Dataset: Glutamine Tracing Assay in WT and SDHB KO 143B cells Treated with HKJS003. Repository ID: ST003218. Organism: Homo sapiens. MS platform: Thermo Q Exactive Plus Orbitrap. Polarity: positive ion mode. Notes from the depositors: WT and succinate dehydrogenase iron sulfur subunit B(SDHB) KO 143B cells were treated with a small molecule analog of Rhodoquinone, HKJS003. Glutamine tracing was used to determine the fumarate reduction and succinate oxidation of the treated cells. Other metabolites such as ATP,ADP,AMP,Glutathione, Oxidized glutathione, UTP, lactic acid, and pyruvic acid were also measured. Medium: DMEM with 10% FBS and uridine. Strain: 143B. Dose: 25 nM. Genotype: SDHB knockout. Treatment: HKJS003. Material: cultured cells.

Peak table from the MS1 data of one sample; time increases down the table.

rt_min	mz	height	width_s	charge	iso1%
5.88	420.094	6.6e4	13	-	-
5.88	240.124	6.0e4	16	-	-
5.88	142.159	5.5e4	13	-	-
5.88	758.221	5.4e4	9	-	-
5.88	174.113	4.5e4	45	-	-
5.91	243.053	2.5e5	16	-	-
5.91	211.069	2.2e5	16	-	-
5.91	147.064	9.4e4	13	-	-
5.91	105.037	8.5e4	17	-	-
5.91	333.300	6.3e4	78	-	-
5.91	180.102	5.8e4	22	-	-
5.91	175.108	4.7e4	16	-	-
5.91	103.087	4.6e4	51	-	-
5.91	209.069	3.9e4	10	-	-
5.93	178.074	5.0e5	16	-	-
5.93	189.087	3.8e5	16	-	-
5.93	234.054	2.5e5	13	-	-
5.93	195.095	1.3e5	14	-	-
5.93	84.045	1.2e5	13	-	-
5.93	113.071	8.3e4	124	-	-
5.93	217.076	7.1e4	16	-	-
5.93	109.102	4.8e4	51	-	-
5.93	168.069	4.4e4	13	-	-
5.93	388.255	4.3e4	19	-	-
5.93	104.037	3.9e4	29	-	-
5.93	89.060	3.2e4	30	-	-
5.96	275.102	9.6e4	16	-	-
5.96	240.062	9.5e4	13	-	-
5.96	399.250	8.4e4	56	-	-
5.96	265.035	8.0e4	14	-	-
5.96	371.193	7.5e4	14	-	-
5.96	186.149	7.1e4	17	-	-
5.96	234.015	6.3e4	13	-	-
5.96	220.087	5.4e4	13	-	-
5.96	251.054	4.5e4	29	-	-
5.98	405.200	6.1e4	20	-	-
5.98	214.635	5.4e4	12	-	-
5.98	418.096	4.1e4	7	-	-
5.98	108.081	3.7e4	26	-	-
5.98	133.064	3.0e4	10	-	-
